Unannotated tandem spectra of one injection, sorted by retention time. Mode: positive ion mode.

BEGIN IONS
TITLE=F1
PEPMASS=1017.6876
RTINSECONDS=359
184.0730 100
522.3542 42
496.3382 41
518.3201 13
497.3405 11
523.3578 8
104.1067 8
1017.6874 5
185.0766 5
END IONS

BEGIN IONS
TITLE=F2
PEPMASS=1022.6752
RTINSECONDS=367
522.3546 100
510.3546 34
184.0734 33
523.3578 32
104.1072 15
511.3571 11
524.3582 7
496.3380 5
497.3422 5
504.3446 5
END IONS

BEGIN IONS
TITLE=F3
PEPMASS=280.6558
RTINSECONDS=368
184.0746 100
104.1069 51
216.9791 44
228.9800 30
124.9964 26
149.0157 25
131.0007 16
198.9667 16
190.9642 13
254.9949 13
240.1006 12
184.0358 12
244.0280 11
112.9950 11
167.0273 9
210.9737 9
109.0968 9
112.9762 8
246.9916 8
185.0746 8
172.9499 8
258.0262 5
154.9434 5
192.9595 5
150.0399 5
218.9790 5
230.9860 5
98.9467 5
181.0232 5
162.9436 4
234.9868 4
139.0335 4
254.9726 4
190.0453 4
262.0121 4
END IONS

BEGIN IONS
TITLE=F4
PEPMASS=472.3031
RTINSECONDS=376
472.3015 100
184.0729 17
470.3131 8
454.2848 6
431.2582 4
470.2712 4
455.2884 3
98.0169 3
253.1880 3
159.1125 3
351.3068 3
397.2645 2
215.1758 2
257.1907 2
109.0984 2
282.2820 2
95.0889 2
175.1171 2
251.1754 2
442.2536 2
454.2160 2
135.1212 2
173.1339 2
185.0524 2
203.0842 2
219.1465 2
463.2775 2
200.1261 2
277.2290 2
199.1131 2
429.3161 2
176.9911 2
299.2451 2
432.2616 2
187.1449 2
255.2033 2
END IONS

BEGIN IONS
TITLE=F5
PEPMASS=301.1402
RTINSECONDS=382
190.9663 100
184.0753 68
228.9747 37
172.9524 31
154.9408 20
240.1026 19
216.9783 18
136.9300 18
246.9860 17
124.9955 15
112.9923 15
167.0241 13
258.0424 11
192.9542 10
216.9175 10
210.9739 9
174.9518 8
149.0129 8
273.0164 8
104.1014 7
198.9655 7
299.0669 6
254.9845 6
141.0741 5
193.0744 5
230.9753 5
185.0844 5
245.0757 5
162.9436 5
194.9608 5
234.9836 5
239.9934 5
244.0220 4
180.9540 4
211.1528 4
229.9464 4
END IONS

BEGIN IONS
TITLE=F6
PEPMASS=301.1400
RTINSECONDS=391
184.0742 100
104.1069 32
216.9775 31
228.9768 21
184.0458 13
190.9549 11
198.9656 11
167.0246 11
244.0155 10
172.9528 9
180.9647 9
204.1750 8
214.9360 8
125.0019 7
131.0043 7
263.1693 6
121.1034 6
210.9743 6
282.2867 5
243.1146 5
192.9565 5
267.0480 5
226.0060 5
231.9890 5
124.0569 5
148.9943 5
240.0640 5
254.0067 5
241.0036 4
187.1401 4
99.0879 4
209.0452 4
END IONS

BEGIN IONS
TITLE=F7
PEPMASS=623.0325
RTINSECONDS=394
623.0333 100
540.0069 88
477.9872 42
558.0098 30
475.9952 27
393.9728 26
283.0171 22
455.9836 19
331.9524 15
415.9735 14
184.0731 14
457.9861 12
413.9779 11
540.9954 11
269.9366 9
341.3008 9
351.9501 8
289.9416 8
247.9317 7
291.9409 7
333.9479 7
478.9740 6
476.9946 5
168.0066 5
395.9666 5
373.9637 5
287.9492 5
248.9858 4
416.9512 4
391.9728 4
353.9466 4
494.0161 4
95.0849 4
411.9754 4
311.9428 4
266.9315 4
END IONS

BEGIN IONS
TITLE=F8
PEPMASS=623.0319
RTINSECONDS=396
540.0067 100
623.0311 96
477.9918 38
558.0173 37
393.9716 25
475.9903 23
455.9853 21
415.9742 16
283.0200 16
331.9508 15
541.0046 13
413.9747 13
351.9573 12
457.9845 10
184.0737 9
291.9412 8
478.9967 8
289.9438 7
353.9478 7
391.9741 6
165.0945 6
341.3077 6
311.9512 6
287.9464 5
329.9630 5
395.9679 5
559.0150 5
476.9975 5
309.9562 5
416.9774 5
493.9962 4
288.9301 4
394.9720 4
125.9970 4
292.9256 4
END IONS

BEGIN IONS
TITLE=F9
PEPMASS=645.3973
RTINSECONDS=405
469.3629 100
184.0737 41
470.3663 27
199.0203 13
465.2391 10
286.9933 9
645.3925 9
466.2340 5
471.3739 5
470.2800 4
END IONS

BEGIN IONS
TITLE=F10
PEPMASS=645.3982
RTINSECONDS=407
184.0725 100
469.3684 87
465.2346 22
146.9809 18
470.3714 17
286.9902 15
199.0157 11
217.0341 9
585.3176 8
471.3848 7
645.4065 7
643.4323 7
341.3001 7
473.2977 6
467.3435 6
467.3720 6
122.1047 5
365.1412 5
192.0679 5
337.2055 5
643.3719 5
570.3572 5
365.2392 5
453.2770 5
128.9561 5
287.9868 5
559.2927 5
412.1805 5
527.2266 5
164.9083 4
263.1466 4
499.2077 4
612.3553 4
97.0909 4
461.3224 4
596.4440 4
END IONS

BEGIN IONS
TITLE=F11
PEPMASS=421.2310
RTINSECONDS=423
421.2353 100
321.1391 80
221.0528 62
146.9817 46
184.0731 37
322.1337 15
203.0401 13
175.1485 8
189.1594 5
359.1994 5
203.0086 5
241.1666 5
138.0605 5
389.3514 5
97.1041 5
107.0982 4
309.1165 4
131.0165 4
276.1929 4
373.2295 4
340.3109 4
167.1510 4
264.2592 4
322.0870 4
95.0825 4
104.1071 4
193.1053 4
359.2387 4
END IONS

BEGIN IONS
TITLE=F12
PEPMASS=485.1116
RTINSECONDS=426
485.1125 100
375.1691 45
319.1023 44
263.0478 23
184.0725 14
483.3411 11
227.0396 11
223.0658 9
483.3816 6
301.0549 6
184.0421 5
225.0434 5
320.1015 5
375.1122 5
431.2373 5
302.0609 4
465.2968 4
376.1752 4
342.3065 4
267.1863 4
208.0343 4
262.9632 3
124.9858 3
137.1047 3
228.0377 3
281.0587 3
310.3148 3
341.3162 3
256.2750 3
188.1734 3
365.2049 3
482.4685 3
END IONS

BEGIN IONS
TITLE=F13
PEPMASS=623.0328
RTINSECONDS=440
540.0066 100
623.0323 99
477.9885 43
558.0214 34
393.9721 25
455.9879 24
475.9904 22
415.9725 21
541.0055 17
413.9782 14
351.9557 13
331.9506 12
287.9490 10
457.9781 8
289.9491 8
204.9742 8
333.9518 8
290.9331 7
349.9658 7
247.9327 6
184.0733 6
416.9662 6
291.9339 5
395.9789 5
354.9442 5
329.9438 5
274.9317 5
456.9946 5
391.9753 5
602.0380 5
269.9350 5
267.9475 4
414.9783 4
478.9677 4
373.9692 4
371.9693 4
END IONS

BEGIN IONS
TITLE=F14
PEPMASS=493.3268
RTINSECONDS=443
184.0731 100
104.1079 20
493.3341 14
124.9995 6
END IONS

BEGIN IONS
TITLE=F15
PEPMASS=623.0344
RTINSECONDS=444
623.0320 100
540.0059 96
477.9876 46
558.0177 31
393.9714 24
475.9884 22
455.9896 17
331.9543 15
415.9693 15
413.9865 10
351.9586 9
125.9927 8
289.9439 8
478.9864 8
541.0078 7
457.9885 7
333.9518 7
353.9524 7
395.9693 7
391.9799 5
411.9733 5
331.9206 5
269.9265 5
311.9413 5
455.9267 5
287.9486 5
371.9489 5
416.9720 5
602.0289 4
290.9370 4
414.9656 4
291.9410 4
396.9536 4
557.9105 4
274.9427 4
373.9609 4
END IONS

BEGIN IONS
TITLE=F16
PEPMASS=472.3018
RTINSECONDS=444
472.3022 100
184.0755 20
469.2971 7
98.0220 6
193.1293 5
470.2844 5
133.1023 5
107.0880 4
149.1344 4
264.2165 4
454.2883 4
337.2460 4
379.2305 3
254.1592 3
259.0698 3
385.1495 3
415.2868 3
188.0738 3
195.1360 3
425.3554 3
END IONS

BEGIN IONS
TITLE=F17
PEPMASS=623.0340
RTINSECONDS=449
623.0295 100
540.0058 98
477.9915 35
558.0163 27
184.0723 26
393.9709 24
455.9859 24
413.9757 20
475.9875 19
415.9722 17
331.9535 16
541.0112 14
329.9616 7
289.9413 6
351.9556 6
309.9543 6
287.9475 6
290.0066 5
457.9859 5
353.9329 5
269.9419 5
416.9656 5
478.9688 5
248.9805 5
395.9736 4
274.9343 4
END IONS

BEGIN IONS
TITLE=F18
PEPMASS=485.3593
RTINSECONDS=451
485.3611 100
483.3763 13
184.0743 7
464.3352 6
483.3112 3
464.2954 3
341.3073 3
105.0390 3
177.1017 3
482.3252 3
END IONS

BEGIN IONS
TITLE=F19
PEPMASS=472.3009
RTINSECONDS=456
472.3042 100
184.0741 14
469.3253 8
145.1013 8
454.2865 5
157.1037 5
260.2364 5
107.0887 5
161.1391 5
251.0567 5
211.0770 5
363.1857 5
185.0673 4
307.1055 4
469.4203 4
188.0311 4
189.1600 4
163.1524 4
109.1019 4
165.0376 4
470.2834 4
397.2769 4
END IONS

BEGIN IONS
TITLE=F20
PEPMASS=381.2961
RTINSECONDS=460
381.3009 100
183.1175 9
259.1527 8
95.0860 8
201.0076 7
184.0701 7
121.0970 7
320.2536 7
143.0893 7
142.9798 6
239.1803 6
221.0713 6
255.1806 6
195.1417 6
98.9897 6
185.0123 6
302.2808 6
246.0893 6
159.0034 5
203.1357 5
359.2023 5
145.0874 5
181.1051 5
199.1499 5
END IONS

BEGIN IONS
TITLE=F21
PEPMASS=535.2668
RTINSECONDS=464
535.2702 100
184.0733 8
476.2622 6
463.2479 6
104.1070 4
477.2645 4
464.2874 4
463.2921 3
507.2445 3
448.2482 3
520.2479 3
285.0107 3
507.2748 3
120.0817 3
223.1215 2
405.2356 2
137.0557 2
507.1649 2
223.0482 2
533.3705 2
376.2470 2
507.1983 2
END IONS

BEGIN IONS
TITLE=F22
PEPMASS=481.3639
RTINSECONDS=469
481.3680 100
479.3545 29
184.0652 13
409.3083 8
478.2845 7
341.3036 7
341.2459 7
399.2312 7
463.2995 6
175.0363 6
183.1451 6
191.1473 6
202.0655 6
213.0087 6
410.3085 5
121.0470 5
END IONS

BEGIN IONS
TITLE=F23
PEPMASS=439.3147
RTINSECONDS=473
439.3152 100
184.0700 6
437.1923 6
165.1065 4
124.0423 4
374.2786 4
422.0806 3
151.1345 3
END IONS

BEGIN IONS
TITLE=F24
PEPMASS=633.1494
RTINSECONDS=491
633.1464 100
264.2697 4
494.2856 4
357.0744 3
287.0062 2
282.2769 2
167.0526 2
355.0652 2
226.9501 2
225.0430 2
200.0329 2
199.0244 2
158.9620 2
375.0751 2
301.0443 2
146.9828 1
304.0175 1
303.0119 1
414.2914 1
245.0493 1
320.8548 1
495.3028 1
300.0625 1
497.2595 1
223.0448 1
361.0151 1
356.0690 1
250.2492 1
286.0128 1
362.0286 1
494.2204 1
456.3056 1
159.9479 1
142.9466 1
375.0460 1
END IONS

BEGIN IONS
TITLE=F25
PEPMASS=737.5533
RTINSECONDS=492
184.0732 100
414.2945 25
185.0753 21
554.5104 19
339.2670 19
282.2754 17
555.5106 13
321.2571 11
264.2695 11
413.2603 10
415.3019 9
300.2863 8
283.2791 8
158.0836 6
184.0333 6
175.1463 6
432.3133 6
340.2664 5
573.5344 5
536.4893 5
215.1828 5
177.1255 4
211.1491 4
161.1337 4
301.2956 4
265.2542 4
186.0796 4
END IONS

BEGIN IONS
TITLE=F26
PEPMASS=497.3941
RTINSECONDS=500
497.3929 100
184.0733 46
495.3791 18
495.3012 8
104.1082 6
185.0781 5
494.2836 3
125.0014 3
465.3621 2
313.2265 2
END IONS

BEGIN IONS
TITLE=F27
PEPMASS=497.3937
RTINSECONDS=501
184.0721 100
497.3967 61
495.3778 24
104.1068 17
185.0744 12
495.2961 11
494.2744 10
125.0009 8
126.0053 6
158.9629 5
END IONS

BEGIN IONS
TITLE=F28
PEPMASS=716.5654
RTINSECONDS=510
264.2673 100
184.0732 42
265.2714 20
252.2683 19
518.4904 17
282.2792 13
536.4990 8
506.4928 7
519.4930 6
520.5071 4
END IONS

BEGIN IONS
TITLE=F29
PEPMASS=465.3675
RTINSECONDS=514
465.3686 100
463.3580 8
463.3160 2
135.0000 1
225.0344 1
227.1368 1
161.1334 1
96.0332 1
199.1534 1
394.3028 1
434.3660 1
225.9554 1
END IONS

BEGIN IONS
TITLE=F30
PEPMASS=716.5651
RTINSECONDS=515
184.0732 100
264.2672 40
414.2971 15
252.2680 12
282.2744 9
339.2651 7
265.2672 7
518.4899 5
321.2544 5
201.1603 4
END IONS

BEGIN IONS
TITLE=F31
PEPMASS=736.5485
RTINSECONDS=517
454.2910 100
184.0736 49
736.5482 47
455.2929 25
414.2990 13
185.0757 5
456.3076 4
END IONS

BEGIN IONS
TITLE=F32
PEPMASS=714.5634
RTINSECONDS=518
414.2975 100
184.0723 73
339.2654 53
415.3032 27
321.2561 25
175.1489 20
340.2699 19
215.1802 17
201.1640 17
264.2692 15
357.2770 13
432.3105 12
161.1349 12
159.1167 10
252.1568 10
322.2547 9
158.0795 8
211.1480 8
334.2354 8
238.1435 8
189.1657 7
213.1641 7
229.1578 7
149.1285 7
252.2654 7
257.1901 7
135.1207 7
177.1171 6
278.1798 6
203.1798 6
231.1715 6
264.1602 6
243.1720 6
225.1664 5
203.1479 5
311.2744 5
END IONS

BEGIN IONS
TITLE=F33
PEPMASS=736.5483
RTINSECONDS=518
454.2914 100
184.0729 61
736.5460 42
455.2939 26
414.2953 16
339.2693 8
185.0763 7
201.1669 6
215.1801 5
415.2979 4
146.9816 4
456.2950 4
END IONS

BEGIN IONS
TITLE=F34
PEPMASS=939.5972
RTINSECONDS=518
939.5975 100
146.9818 2
802.5431 2
184.0726 2
661.4173 2
937.5866 2
661.3395 2
776.5497 2
717.4500 2
803.5289 1
776.5137 1
721.4938 1
619.4736 1
743.4675 1
593.4454 1
597.4535 1
219.1786 1
414.2804 1
744.4540 1
747.4598 1
778.5379 1
200.9511 1
777.5255 1
741.4866 1
742.5396 1
803.3648 1
270.9607 1
678.4798 1
805.5420 1
497.3333 1
336.8885 1
494.2759 1
END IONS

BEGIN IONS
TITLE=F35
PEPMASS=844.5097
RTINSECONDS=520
776.5202 100
146.9811 90
184.0745 74
593.4532 69
717.4407 49
594.4568 37
777.5139 30
780.5504 26
721.4727 25
718.4550 20
571.4579 16
164.9927 14
595.4604 12
597.4836 11
778.5408 11
572.4613 10
780.4915 10
597.4192 10
593.3715 9
575.4941 9
778.4792 8
659.5054 7
185.0736 7
842.5790 7
659.4370 6
658.5148 6
780.4534 6
753.5125 6
465.2430 6
147.1085 6
781.5672 6
722.4912 5
719.4576 5
776.2889 5
842.6232 5
226.9550 5
END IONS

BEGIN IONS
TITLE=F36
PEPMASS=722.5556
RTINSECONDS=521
184.0729 100
722.5547 29
542.4883 18
666.4818 12
185.0756 6
146.9812 6
543.4905 6
END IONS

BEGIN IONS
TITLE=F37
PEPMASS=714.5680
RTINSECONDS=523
184.0726 100
414.2977 65
339.2648 33
321.2597 16
415.3022 16
201.1675 14
161.1335 14
264.2652 13
175.1483 13
215.1799 13
158.0811 12
340.2720 12
149.1313 7
213.1583 7
332.2208 6
432.3021 6
229.1640 5
238.1342 5
252.1595 5
211.1465 5
225.1602 5
159.1165 5
177.1265 5
189.1635 4
416.2981 4
229.1965 4
147.1177 4
227.1800 4
END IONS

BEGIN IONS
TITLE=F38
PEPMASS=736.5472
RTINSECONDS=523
454.2906 100
734.5336 68
184.0732 62
455.2955 34
736.5447 19
456.3013 6
146.9839 5
560.4935 4
END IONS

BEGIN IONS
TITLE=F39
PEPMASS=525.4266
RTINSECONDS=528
525.4255 100
184.0752 34
465.3647 7
523.4131 4
465.2233 4
264.2774 3
184.8742 3
523.3163 2
260.9479 2
466.3822 2
END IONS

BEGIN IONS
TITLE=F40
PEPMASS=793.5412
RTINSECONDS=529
184.0724 100
666.4837 43
725.5547 39
146.9831 36
542.4894 35
543.4916 23
726.5555 19
667.4811 17
613.4586 15
543.4492 8
737.4606 8
726.4608 6
725.4589 5
543.3971 5
727.5672 5
668.4659 4
END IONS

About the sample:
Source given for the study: animalia
Instrument: maXis
Preparation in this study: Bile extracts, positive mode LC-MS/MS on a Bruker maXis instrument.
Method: positive mode LC-MS/MS, maXis
Material: bile
Study: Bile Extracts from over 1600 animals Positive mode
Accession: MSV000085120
